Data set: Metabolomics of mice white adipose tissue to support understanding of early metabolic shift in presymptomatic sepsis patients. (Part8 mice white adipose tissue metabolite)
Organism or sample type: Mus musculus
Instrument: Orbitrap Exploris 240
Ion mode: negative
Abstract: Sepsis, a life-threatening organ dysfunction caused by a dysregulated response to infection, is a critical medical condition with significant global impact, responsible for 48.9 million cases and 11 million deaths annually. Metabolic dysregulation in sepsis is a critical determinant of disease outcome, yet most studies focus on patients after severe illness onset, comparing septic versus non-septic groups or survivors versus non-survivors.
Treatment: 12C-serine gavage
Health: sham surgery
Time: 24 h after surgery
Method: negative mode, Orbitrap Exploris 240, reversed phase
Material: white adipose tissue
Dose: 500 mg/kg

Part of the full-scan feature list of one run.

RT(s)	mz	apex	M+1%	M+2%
758	154.974	3.6e4	-	-
759	519.778	4.9e4	-	-
759	214.880	3.2e4	-	-
759	756.740	3.1e4	-	-
759	748.724	4.1e4	-	-
759	588.820	3.7e4	-	-
759	136.872	3.5e4	-	-
759	744.784	2.6e4	-	-
760	162.934	4.8e4	-	-
760	579.812	3.0e4	-	-
761	437.814	4.0e4	-	-
761	324.908	3.3e4	-	-
761	290.890	3.1e4	-	-
761	173.876	2.9e4	-	-
761	348.839	2.6e4	-	-
762	102.934	7.6e4	-	-
762	104.929	4.3e4	-	-
762	403.849	3.2e4	-	-
762	342.825	2.9e4	-	-
763	793.691	4.0e4	-	-
763	251.915	3.8e4	-	-
763	203.074	3.9e4	-	-
763	357.922	3.6e4	-	-
763	538.826	3.3e4	-	-
763	816.710	3.1e4	-	-
763	790.694	2.8e4	-	-
763	100.905	2.7e4	-	-
764	367.877	3.5e4	-	-
764	778.711	3.5e4	-	-
764	148.939	2.8e4	-	-
765	102.933	6.6e4	-	-
765	176.949	4.3e4	-	-
765	288.936	3.8e4	-	-
765	206.855	3.7e4	-	-
765	535.807	3.2e4	-	-
765	208.977	3.4e4	-	-
765	330.899	2.8e4	-	-
766	223.951	4.7e4	-	-
766	598.854	4.3e4	-	-
766	228.897	4.0e4	-	-
766	261.881	2.9e4	-	-
767	200.859	1.3e5	-	-
767	312.836	8.6e4	-	-
767	284.878	5.6e4	-	-
767	165.844	5.0e4	-	-
767	83.931	4.9e4	-	-
767	451.808	4.1e4	-	-
767	325.906	4.0e4	-	-
767	550.799	3.8e4	-	-
767	89.941	3.5e4	-	-
767	678.797	3.2e4	-	-
767	285.853	3.2e4	-	-
767	167.924	2.8e4	-	-
767	223.901	1.2e5	-	-
767	219.950	1.1e5	-	-
767	690.749	4.1e4	-	-
768	515.823	4.1e4	-	-
768	538.801	3.2e4	-	-
768	332.885	3.0e4	-	-
769	152.978	2.9e4	-	-
769	102.934	7.9e4	-	-
769	327.906	3.7e4	-	-
769	606.735	3.5e4	-	-
769	141.936	2.9e4	-	-
769	533.808	2.8e4	-	-
769	236.920	2.7e4	-	-
769	561.865	2.7e4	-	-
769	306.925	2.7e4	-	-
770	147.942	2.7e4	-	-
771	418.846	3.4e4	-	-
771	262.858	3.3e4	-	-
771	193.997	3.3e4	-	-
771	147.935	3.2e4	-	-
771	522.776	3.0e4	-	-
771	446.832	2.8e4	-	-
771	178.961	4.0e4	-	-
771	483.791	3.2e4	-	-
771	860.677	3.2e4	-	-
771	657.718	2.8e4	-	-
771	455.786	2.7e4	-	-
772	223.901	1.3e5	-	-
772	766.695	3.7e4	-	-
772	365.885	3.6e4	-	-
772	172.894	3.6e4	-	-
772	302.874	3.6e4	-	-
772	118.993	3.5e4	-	-
772	321.872	3.3e4	-	-
772	342.825	3.0e4	-	-
773	202.929	3.5e4	-	-
773	538.826	3.0e4	-	-
773	472.812	2.9e4	-	-
773	102.933	9.1e4	-	-
773	233.890	5.4e4	-	-
773	248.922	3.9e4	-	-
773	214.880	3.4e4	-	-
773	452.923	3.4e4	-	-
773	624.707	3.4e4	-	-
774	462.878	7.2e4	-	-
774	265.148	4.1e4	-	-
774	790.695	2.9e4	-	-
